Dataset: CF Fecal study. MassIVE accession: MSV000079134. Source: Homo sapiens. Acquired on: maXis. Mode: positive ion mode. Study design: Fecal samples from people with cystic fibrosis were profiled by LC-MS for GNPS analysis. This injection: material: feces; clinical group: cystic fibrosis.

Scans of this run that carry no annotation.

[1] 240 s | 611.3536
    133.0857, int 999
    137.0610, int 193
    177.1116, int 440
    199.0933, int 208
    283.1716, int 290
    305.1598, int 203
    331.1750, int 208
    393.2087, int 232
    415.2457, int 203
    437.2361, int 184
    481.2589, int 194
    600.3372, int 480
    600.8293, int 536
    608.3176, int 182

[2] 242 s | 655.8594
    133.0846, int 286
    177.1137, int 218
    305.1541, int 141
    349.1833, int 196
    393.2054, int 144
    437.2355, int 177
    481.2587, int 161
    644.3583, int 631
    644.8632, int 355
    652.3383, int 186
    652.8704, int 608
    653.3757, int 176
    653.8774, int 211
    655.8513, int 999

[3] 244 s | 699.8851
    133.0860, int 246
    134.0880, int 146
    177.1125, int 203
    349.1803, int 164
    393.2109, int 162
    481.2653, int 141
    688.3798, int 374
    688.8866, int 456
    689.3885, int 171
    696.3603, int 130
    696.8945, int 630
    697.3969, int 251
    697.9019, int 251
    699.8796, int 999

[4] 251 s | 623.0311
    267.9369, int 183
    331.9528, int 368
    351.9589, int 205
    373.9618, int 214
    393.9726, int 487
    413.9767, int 277
    415.9733, int 200
    455.9857, int 683
    475.9922, int 256
    477.9897, int 509
    478.9895, int 200
    540.0050, int 951
    558.0167, int 317
    623.0314, int 999

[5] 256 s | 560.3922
    133.0818, int 63
    213.1710, int 64
    221.1379, int 110
    244.0899, int 59
    280.1067, int 62
    291.2102, int 54
    335.2339, int 55
    560.3911, int 999

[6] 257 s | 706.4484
    706.4494, int 999

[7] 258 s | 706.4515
    120.0812, int 46
    155.0837, int 44
    227.1736, int 72
    706.4521, int 999

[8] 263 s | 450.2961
    100.0742, int 136
    110.0693, int 94
    128.0713, int 187
    147.1182, int 55
    161.0963, int 93
    177.1261, int 83
    255.2133, int 78
    273.2254, int 79
    412.3227, int 64
    430.3300, int 999
    431.3346, int 371
    432.3281, int 93
    450.2975, int 402

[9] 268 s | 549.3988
    135.1161, int 61
    157.1053, int 90
    158.0939, int 68
    175.1164, int 83
    212.1040, int 80
    428.2763, int 81
    496.3415, int 55
    532.3881, int 68
    547.3555, int 90
    549.3997, int 999

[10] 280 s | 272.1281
    141.0709, int 589
    149.0224, int 260
    153.0173, int 999
    154.0261, int 487
    161.0594, int 276
    169.0654, int 386
    197.0532, int 313
    215.0676, int 658
    235.1084, int 288
    243.0650, int 751
    272.1253, int 552

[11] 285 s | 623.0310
    245.9373, int 120
    248.9782, int 121
    290.9345, int 136
    331.9545, int 221
    393.9683, int 228
    413.9775, int 216
    415.9702, int 138
    455.9845, int 220
    475.9925, int 364
    477.9898, int 488
    540.0059, int 616
    541.0039, int 210
    558.0140, int 280
    623.0308, int 999

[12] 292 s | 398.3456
    98.0965, int 33
    253.1942, int 6
    398.3462, int 999

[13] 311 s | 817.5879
    213.1643, int 103
    245.1544, int 204
    319.2424, int 96
    337.2533, int 241
    355.2655, int 970
    355.8860, int 95
    356.2688, int 666
    357.2697, int 156
    373.2767, int 999
    374.2781, int 643
    391.2844, int 271
    799.5731, int 410
    800.5751, int 240
    817.5850, int 558

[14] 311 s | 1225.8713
    337.2529, int 71
    355.2669, int 931
    356.2679, int 663
    357.2700, int 79
    373.2774, int 999
    373.9095, int 56
    374.2789, int 852
    375.2809, int 103
    391.2848, int 174
    799.5706, int 73
    817.5848, int 957
    818.5891, int 860
    819.5901, int 441
    820.5922, int 73

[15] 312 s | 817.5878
    213.1637, int 67
    245.1546, int 112
    319.2425, int 72
    337.2532, int 161
    355.2657, int 918
    356.2684, int 645
    357.2699, int 112
    373.2761, int 999
    374.2779, int 437
    391.2843, int 129
    781.5604, int 49
    799.5728, int 230
    800.5751, int 129
    817.5856, int 518

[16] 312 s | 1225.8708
    355.2638, int 787
    356.2664, int 190
    373.2752, int 999
    374.2773, int 292
    391.2840, int 59
    817.5837, int 700
    818.5861, int 343
    819.5891, int 108

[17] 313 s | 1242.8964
    355.2628, int 377
    356.2668, int 86
    373.2737, int 999
    374.2761, int 287
    391.2831, int 130
    426.3204, int 662
    427.3232, int 216
    431.2760, int 272
    817.5791, int 270
    818.5823, int 146
    834.6075, int 623
    835.6110, int 363
    836.6123, int 102
    839.5602, int 77

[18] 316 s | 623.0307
    269.9341, int 183
    289.9406, int 219
    311.9446, int 291
    351.9576, int 168
    353.9552, int 255
    393.9695, int 240
    413.9749, int 265
    415.9707, int 190
    455.9866, int 320
    475.9901, int 222
    477.9865, int 356
    540.0049, int 999
    558.0165, int 315
    623.0329, int 796

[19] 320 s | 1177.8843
    339.2696, int 44
    357.2791, int 999
    358.2814, int 305
    375.2890, int 196
    376.2947, int 43
    749.5690, int 73
    767.5830, int 78
    785.5889, int 83

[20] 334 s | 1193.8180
    373.2725, int 43
    413.2652, int 321
    414.2684, int 111
    415.2814, int 999
    416.2845, int 164
    803.5426, int 98
    804.5463, int 50
    805.5572, int 355
    806.5609, int 142

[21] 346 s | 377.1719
    145.0111, int 111
    150.9952, int 56
    175.0171, int 65
    200.0620, int 87
    229.0623, int 207
    231.0518, int 84
    247.0709, int 87
    265.0773, int 97
    311.1413, int 81
    313.1602, int 415
    314.1624, int 105
    315.1590, int 81
    359.1582, int 83
    377.1740, int 999

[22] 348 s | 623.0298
    289.9462, int 156
    331.9530, int 222
    353.9539, int 165
    373.9680, int 154
    393.9688, int 200
    413.9755, int 279
    415.9713, int 183
    455.9902, int 201
    475.9879, int 305
    477.9846, int 421
    478.9663, int 151
    540.0060, int 800
    558.0164, int 484
    623.0298, int 999

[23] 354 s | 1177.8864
    339.2693, int 181
    357.2815, int 999
    357.9019, int 75
    358.2848, int 750
    359.2856, int 144
    375.2903, int 352
    376.2928, int 88
    393.3000, int 98
    749.5697, int 83
    750.5741, int 47
    767.5815, int 68
    785.5955, int 697
    786.5986, int 592
    787.5992, int 248

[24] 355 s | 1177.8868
    339.2694, int 120
    357.2816, int 999
    357.9009, int 62
    358.2842, int 750
    359.2858, int 104
    375.2899, int 294
    376.2929, int 82
    393.3005, int 70
    749.5715, int 58
    767.5807, int 54
    785.5944, int 690
    786.5990, int 564
    787.5991, int 190

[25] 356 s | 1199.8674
    357.2805, int 42
    415.2825, int 999
    416.2855, int 285
    433.2909, int 125
    807.5743, int 263
    808.5764, int 157
    809.5849, int 51

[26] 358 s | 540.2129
    324.1717, int 87
    326.1696, int 61
    368.1997, int 999
    369.2042, int 230
    370.1990, int 346
    371.1986, int 92
    386.2005, int 65
    540.2131, int 155

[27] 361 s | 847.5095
    357.2794, int 150
    417.1791, int 206
    419.1907, int 378
    420.1938, int 187
    421.1842, int 181
    437.2087, int 517
    438.2081, int 138
    439.2019, int 167
    452.2707, int 158
    455.2196, int 999
    456.2243, int 385
    457.2192, int 671
    475.2368, int 129
    847.5116, int 483

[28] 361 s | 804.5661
    357.2788, int 159
    358.2830, int 42
    415.2822, int 999
    416.2848, int 156
    433.2910, int 76
    608.4168, int 51

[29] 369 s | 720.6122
    252.2685, int 125
    264.2676, int 67
    282.2797, int 922
    282.3161, int 64
    283.2810, int 288
    300.2899, int 999
    301.2917, int 327
    302.2997, int 51
    397.3092, int 55
    582.0145, int 57
    602.0215, int 43

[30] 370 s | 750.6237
    95.0856, int 47
    211.2029, int 56
    252.2654, int 77
    264.2668, int 64
    282.2797, int 999
    283.2825, int 183
    300.2899, int 859
    301.2928, int 263
    750.6255, int 46

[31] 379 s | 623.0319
    269.9336, int 213
    331.9503, int 191
    333.9492, int 134
    351.9631, int 117
    371.9694, int 110
    393.9696, int 194
    413.9766, int 172
    415.9734, int 173
    455.9864, int 113
    475.9965, int 259
    477.9875, int 221
    540.0052, int 512
    558.0131, int 240
    623.0293, int 999

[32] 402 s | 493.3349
    184.0730, int 999
    239.2353, int 42
    313.2721, int 162
    331.2791, int 83

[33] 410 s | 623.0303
    267.9377, int 171
    274.9323, int 156
    331.9553, int 244
    351.9595, int 273
    393.9663, int 319
    413.9802, int 339
    415.9714, int 160
    455.9923, int 325
    475.9909, int 351
    477.9886, int 404
    540.0048, int 989
    541.0091, int 233
    558.0148, int 615
    623.0301, int 999

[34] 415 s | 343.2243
    299.1780, int 48
    328.2183, int 62
    341.3549, int 162
    343.2237, int 999

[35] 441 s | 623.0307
    229.9201, int 160
    287.9480, int 221
    289.9405, int 248
    331.9543, int 281
    351.9616, int 212
    393.9722, int 508
    413.9776, int 298
    455.9864, int 272
    475.9937, int 289
    477.9889, int 321
    540.0050, int 672
    541.0114, int 175
    558.0121, int 261
    623.0295, int 999

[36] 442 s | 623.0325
    269.9356, int 160
    289.9416, int 164
    331.9567, int 354
    351.9626, int 151
    393.9684, int 190
    395.9619, int 176
    413.9759, int 345
    455.9885, int 340
    475.9931, int 392
    477.9891, int 580
    540.0048, int 999
    541.0130, int 155
    558.0153, int 254
    623.0306, int 926

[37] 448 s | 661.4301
    229.1534, int 206
    251.0497, int 75
    267.0563, int 117
    269.0550, int 68
    297.1637, int 61
    325.1595, int 91
    343.1655, int 175
    345.1653, int 146
    347.1545, int 62
    361.1791, int 999
    362.1819, int 235
    363.1762, int 426
    364.1800, int 108
    365.1668, int 143

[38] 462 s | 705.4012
    184.0733, int 62
    342.3059, int 45
    360.3182, int 44
    543.3473, int 173
    544.3500, int 69
    545.3487, int 37
    705.4017, int 999

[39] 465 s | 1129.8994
    135.1181, int 43
    195.1377, int 50
    209.1511, int 46
    323.2727, int 99
    341.2836, int 130
    342.2883, int 56
    359.2949, int 999
    360.2975, int 214
    361.2986, int 42
    735.5890, int 73
    736.5930, int 45
    753.6023, int 390
    754.6050, int 207
    755.6089, int 50

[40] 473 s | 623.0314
    186.9667, int 271
    329.9522, int 287
    331.9519, int 306
    351.9547, int 443
    393.9701, int 329
    413.9732, int 349
    455.9863, int 459
    475.9921, int 277
    477.9880, int 538
    478.9871, int 235
    540.0036, int 949
    558.0103, int 456
    559.0137, int 324
    623.0312, int 999

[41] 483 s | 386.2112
    175.0056, int 37
    188.0165, int 23
    193.0159, int 39
    216.0448, int 29
    256.0771, int 24
    297.1626, int 28
    324.1739, int 125
    325.1730, int 24
    326.1749, int 66
    366.1868, int 48
    368.1997, int 253
    369.2015, int 47
    370.2000, int 78
    386.2118, int 999

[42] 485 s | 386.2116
    173.0392, int 30
    188.0124, int 44
    202.0302, int 49
    216.0445, int 35
    297.1645, int 43
    304.2610, int 50
    324.1744, int 179
    325.1773, int 37
    326.1720, int 61
    366.1848, int 83
    368.2003, int 356
    369.2026, int 64
    370.1986, int 103
    386.2112, int 999

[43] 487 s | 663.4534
    175.1481, int 86
    245.2250, int 106
    279.2306, int 141
    343.1622, int 445
    344.1644, int 91
    345.1761, int 999
    346.1777, int 347
    347.1736, int 526
    348.1774, int 135
    349.1715, int 217
    363.1880, int 365
    364.1894, int 116
    365.1862, int 168
    663.4525, int 970

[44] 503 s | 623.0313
    289.9467, int 240
    290.0062, int 235
    331.9535, int 396
    351.9593, int 283
    353.9577, int 258
    393.9688, int 647
    415.9757, int 356
    455.9861, int 359
    457.9802, int 221
    475.9947, int 461
    477.9880, int 466
    540.0037, int 798
    558.0174, int 498
    623.0303, int 999

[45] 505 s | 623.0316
    269.9373, int 59
    291.9402, int 57
    321.2404, int 999
    322.2440, int 480
    323.2449, int 74
    351.9594, int 44
    373.9612, int 45
    393.9710, int 71
    455.9836, int 65
    475.9956, int 80
    477.9869, int 66
    540.0083, int 119
    558.0157, int 45
    623.0305, int 171

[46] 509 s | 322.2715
    321.2382, int 150
    322.2719, int 999

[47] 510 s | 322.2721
    140.9820, int 44
    322.2720, int 999

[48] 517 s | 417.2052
    186.0456, int 44
    215.0849, int 46
    241.1018, int 75
    297.1639, int 850
    298.1673, int 192
    299.1618, int 272
    325.1593, int 239
    326.1623, int 42
    327.1566, int 142
    343.1694, int 414
    344.1731, int 87
    345.1670, int 105
    399.1930, int 172
    417.2059, int 999

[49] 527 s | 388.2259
    200.0503, int 43
    228.0819, int 39
    230.0586, int 39
    299.1783, int 40
    324.1739, int 54
    326.1880, int 196
    327.1938, int 47
    328.1861, int 74
    368.1996, int 59
    370.2169, int 444
    371.2176, int 83
    372.2134, int 170
    373.2134, int 37
    388.2265, int 999

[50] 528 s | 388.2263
    172.0167, int 59
    216.0417, int 66
    242.0989, int 58
    299.1760, int 55
    301.1803, int 46
    324.1726, int 59
    326.1889, int 226
    327.1890, int 70
    328.1903, int 85
    368.2018, int 92
    370.2163, int 500
    371.2180, int 98
    372.2139, int 289
    388.2266, int 999

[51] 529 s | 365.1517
    105.0688, int 87
    109.1019, int 52
    131.0874, int 55
    144.0005, int 63
    169.0050, int 76
    172.9959, int 92
    173.0195, int 53
    183.0228, int 90
    185.0330, int 77
    199.0163, int 87
    203.0328, int 84
    223.0548, int 53
    347.1406, int 104
    365.1522, int 999

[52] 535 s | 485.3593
    196.1325, int 142
    208.1316, int 107
    209.1425, int 45
    222.1487, int 59
    341.1414, int 45
    482.3997, int 92
    483.2935, int 58
    483.3404, int 71
    483.5327, int 45
    485.3596, int 999

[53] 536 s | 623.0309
    125.9898, int 168
    289.9415, int 236
    290.9333, int 181
    331.9525, int 186
    351.9613, int 186
    393.9673, int 416
    413.9775, int 167
    415.9752, int 283
    455.9864, int 335
    475.9997, int 257
    477.9866, int 316
    540.0043, int 676
    558.0179, int 294
    623.0300, int 999

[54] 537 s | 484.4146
    196.1333, int 101
    197.1395, int 30
    208.1343, int 65
    209.1456, int 32
    222.1429, int 31
    336.2595, int 30
    481.3680, int 37
    482.3977, int 50
    484.4135, int 999

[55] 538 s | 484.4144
    196.1355, int 79
    206.1228, int 53
    208.1343, int 129
    313.2726, int 96
    481.3610, int 90
    482.3990, int 111
    482.5290, int 88
    484.4136, int 999

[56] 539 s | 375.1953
    173.0369, int 101
    177.0387, int 81
    185.0376, int 69
    205.0483, int 114
    215.0856, int 64
    263.0704, int 77
    297.1649, int 170
    298.1663, int 70
    299.1591, int 137
    325.1592, int 67
    326.1645, int 78
    357.1862, int 339
    359.1833, int 78
    375.1950, int 999

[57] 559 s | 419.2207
    145.0067, int 91
    187.0541, int 101
    201.0692, int 143
    299.1790, int 999
    300.1830, int 175
    301.1780, int 364
    327.1744, int 311
    329.1725, int 120
    345.1844, int 627
    347.1838, int 183
    401.2097, int 96
    402.2156, int 98
    403.2084, int 88
    419.2211, int 672

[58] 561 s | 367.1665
    119.0844, int 31
    142.9911, int 46
    158.9873, int 38
    161.0016, int 69
    171.0037, int 31
    171.0224, int 50
    183.0197, int 29
    213.0686, int 64
    231.0771, int 34
    321.1649, int 62
    323.1647, int 46
    349.1563, int 44
    351.1545, int 49
    367.1690, int 999

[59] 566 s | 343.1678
    145.0073, int 132
    149.0035, int 85
    159.0244, int 105
    163.0160, int 107
    173.0421, int 60
    213.0709, int 66
    227.0853, int 71
    243.0982, int 68
    297.1643, int 337
    298.1679, int 74
    299.1630, int 157
    325.1553, int 103
    326.1559, int 66
    343.1685, int 999

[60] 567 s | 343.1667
    145.0066, int 50
    147.0048, int 48
    159.0230, int 41
    161.0194, int 44
    163.0161, int 36
    185.0358, int 47
    215.0866, int 45
    255.1151, int 33
    297.1647, int 175
    298.1668, int 40
    299.1631, int 90
    325.1595, int 77
    327.1583, int 53
    343.1681, int 999

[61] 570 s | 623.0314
    181.1214, int 143
    274.9318, int 142
    343.1608, int 980
    344.1670, int 143
    345.1580, int 281
    393.9649, int 309
    413.9788, int 252
    415.9740, int 194
    455.9868, int 241
    475.9970, int 221
    477.9919, int 395
    540.0043, int 646
    558.0186, int 152
    623.0298, int 999

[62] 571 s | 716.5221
    282.2827, int 144
    293.2108, int 69
    306.2785, int 999
    307.2822, int 311
    308.2903, int 93
    313.2742, int 77
    573.4911, int 52
    577.5186, int 41
    714.5423, int 75

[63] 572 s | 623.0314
    289.9575, int 154
    291.9369, int 173
    311.9494, int 154
    331.9611, int 212
    343.1557, int 239
    393.9685, int 408
    413.9715, int 281
    415.9778, int 228
    455.9887, int 380
    475.9924, int 318
    477.9883, int 330
    540.0057, int 596
    558.0133, int 232
    623.0317, int 999

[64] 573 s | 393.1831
    133.1019, int 36
    157.0967, int 42
    163.0191, int 40
    172.0293, int 79
    183.0251, int 61
    185.0341, int 53
    187.0138, int 42
    240.0915, int 40
    305.1354, int 64
    337.2715, int 48
    347.1775, int 45
    349.1786, int 44
    375.1740, int 46
    393.1838, int 999

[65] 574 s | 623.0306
    125.9909, int 227
    247.2423, int 217
    268.9854, int 181
    331.9597, int 166
    343.1591, int 172
    393.9678, int 331
    413.9735, int 183
    455.9850, int 413
    457.9776, int 373
    475.9927, int 329
    477.9881, int 550
    540.0047, int 781
    558.0199, int 294
    623.0331, int 999

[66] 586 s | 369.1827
    119.0840, int 31
    121.1040, int 32
    173.0185, int 29
    213.0723, int 66
    225.0677, int 38
    239.0844, int 37
    253.0977, int 31
    323.1805, int 226
    324.1797, int 41
    325.1788, int 74
    351.1761, int 84
    367.1497, int 29
    367.2821, int 81
    369.1836, int 999

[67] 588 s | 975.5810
    335.2549, int 188
    336.2592, int 116
    339.2877, int 233
    340.2881, int 55
    369.1823, int 55
    370.1844, int 41
    637.3063, int 83
    659.2863, int 999
    660.2874, int 444
    661.2879, int 73
    975.5789, int 43

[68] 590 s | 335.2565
    335.2565, int 999

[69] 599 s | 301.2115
    103.0726, int 61
    109.1001, int 45
    123.1163, int 47
    239.2365, int 96
    240.2394, int 166
    241.2400, int 82
    257.2469, int 386
    258.2522, int 999
    259.2529, int 109
    260.2566, int 66
    275.2566, int 70
    276.2605, int 185
    299.2720, int 59
    301.2106, int 129

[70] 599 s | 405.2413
    313.1945, int 218
    315.1921, int 179
    319.1421, int 160
    321.1508, int 170
    331.2017, int 149
    332.2128, int 111
    339.1670, int 197
    357.1787, int 298
    359.1730, int 181
    364.1781, int 115
    381.1949, int 123
    382.1941, int 160
    403.2259, int 118
    405.2405, int 999

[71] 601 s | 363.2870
    363.2870, int 999

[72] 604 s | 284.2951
    149.1305, int 30
    284.2949, int 999

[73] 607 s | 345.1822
    159.0205, int 123
    161.0235, int 40
    163.0159, int 84
    173.0372, int 55
    229.1025, int 73
    231.1022, int 38
    257.1596, int 41
    299.1792, int 311
    301.1803, int 117
    327.1731, int 171
    328.1700, int 38
    329.1726, int 70
    343.1566, int 44
    345.1845, int 999

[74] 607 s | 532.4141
    198.1302, int 59
    210.1299, int 70
    244.1357, int 83
    256.1317, int 132
    257.1362, int 68
    447.2146, int 56
    461.2356, int 61
    506.2210, int 46
    507.2738, int 51
    532.4132, int 999

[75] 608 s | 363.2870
    345.1757, int 19
    363.2875, int 999

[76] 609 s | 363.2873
    144.0824, int 46
    363.2858, int 999

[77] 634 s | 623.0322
    264.2693, int 161
    331.9496, int 257
    351.9539, int 314
    393.9700, int 380
    413.9838, int 273
    415.9711, int 202
    455.9882, int 222
    457.9855, int 205
    475.9913, int 533
    477.9867, int 238
    540.0035, int 999
    558.0132, int 342
    620.3775, int 170
    623.0308, int 839

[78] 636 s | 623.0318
    225.9919, int 196
    254.9196, int 207
    269.9389, int 292
    329.9558, int 205
    331.9586, int 255
    354.9460, int 196
    393.9651, int 350
    413.9749, int 226
    415.9739, int 328
    455.9880, int 261
    477.9829, int 400
    540.0066, int 883
    558.0226, int 248
    623.0311, int 999

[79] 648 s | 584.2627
    227.1185, int 66
    271.1071, int 41
    286.1308, int 137
    299.1397, int 999
    300.1425, int 260
    301.1545, int 50
    584.2632, int 229

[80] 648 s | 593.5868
    150.0708, int 159
    151.0763, int 999
    152.0799, int 146
    175.0757, int 117
    216.0780, int 138
    217.0867, int 272
    236.2368, int 127
    416.3647, int 567
    417.3708, int 448
    418.3697, int 150
    441.3729, int 159
    482.3704, int 154
    557.3881, int 227
    593.5865, int 260

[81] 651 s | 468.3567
    186.0630, int 65
    427.2567, int 72
    466.4357, int 119
    466.5363, int 50
    468.3573, int 999

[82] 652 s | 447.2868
    137.0956, int 38
    149.0969, int 42
    164.0817, int 49
    165.0906, int 566
    177.0922, int 38
    189.0466, int 46
    191.1044, int 47
    231.1364, int 39
    275.2764, int 34
    427.3544, int 87
    428.3617, int 90
    429.3722, int 38
    445.3679, int 74
    447.2869, int 999

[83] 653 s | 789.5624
    175.1377, int 16
    184.0710, int 94
    185.0773, int 17
    193.1233, int 21
    211.0437, int 36
    357.2800, int 25
    359.2873, int 19
    397.2693, int 78
    398.2729, int 21
    415.2816, int 97
    416.2816, int 18
    447.2859, int 27
    786.4818, int 20
    789.5615, int 999

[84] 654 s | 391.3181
    389.3029, int 36
    391.3176, int 999

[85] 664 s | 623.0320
    289.9431, int 220
    290.9294, int 222
    329.9638, int 227
    331.9537, int 181
    351.9608, int 224
    395.9673, int 166
    415.9700, int 377
    475.9917, int 266
    477.9943, int 523
    539.9991, int 865
    541.0052, int 169
    558.0087, int 224
    606.6536, int 176
    623.0297, int 999

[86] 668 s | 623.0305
    245.9366, int 189
    274.9310, int 159
    289.9455, int 237
    331.9492, int 183
    352.9432, int 167
    393.9640, int 250
    395.9661, int 187
    475.9935, int 230
    477.9849, int 391
    540.0048, int 999
    541.0215, int 165
    558.0164, int 176
    619.3765, int 187
    623.0293, int 979

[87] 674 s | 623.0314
    246.9231, int 189
    289.9408, int 185
    292.9215, int 198
    330.9974, int 194
    353.9524, int 249
    395.9632, int 183
    413.9748, int 458
    455.9835, int 269
    457.9767, int 185
    477.9907, int 671
    540.0093, int 746
    558.0153, int 275
    604.6010, int 205
    623.0310, int 999

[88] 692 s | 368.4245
    367.2414, int 48
    368.4235, int 999

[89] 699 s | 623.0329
    236.2350, int 228
    262.2523, int 440
    264.2609, int 207
    289.9444, int 219
    393.9690, int 485
    413.9748, int 368
    415.9683, int 192
    455.9859, int 656
    475.9908, int 230
    477.9889, int 536
    540.0093, int 584
    558.0129, int 356
    602.0055, int 201
    623.0329, int 999

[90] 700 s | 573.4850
    135.1157, int 74
    149.1304, int 57
    151.1515, int 57
    153.1272, int 74
    163.1490, int 101
    165.1626, int 56
    179.1775, int 56
    191.1777, int 58
    199.1677, int 59
    247.2422, int 247
    263.2381, int 154
    265.2517, int 328
    297.2781, int 999
    573.4854, int 503

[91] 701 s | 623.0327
    264.2715, int 442
    331.9524, int 334
    333.9483, int 257
    393.9709, int 431
    413.9783, int 302
    415.9722, int 191
    455.9861, int 305
    475.9952, int 478
    477.9901, int 557
    540.0065, int 570
    558.0175, int 215
    602.5767, int 188
    603.5927, int 173
    623.0309, int 999
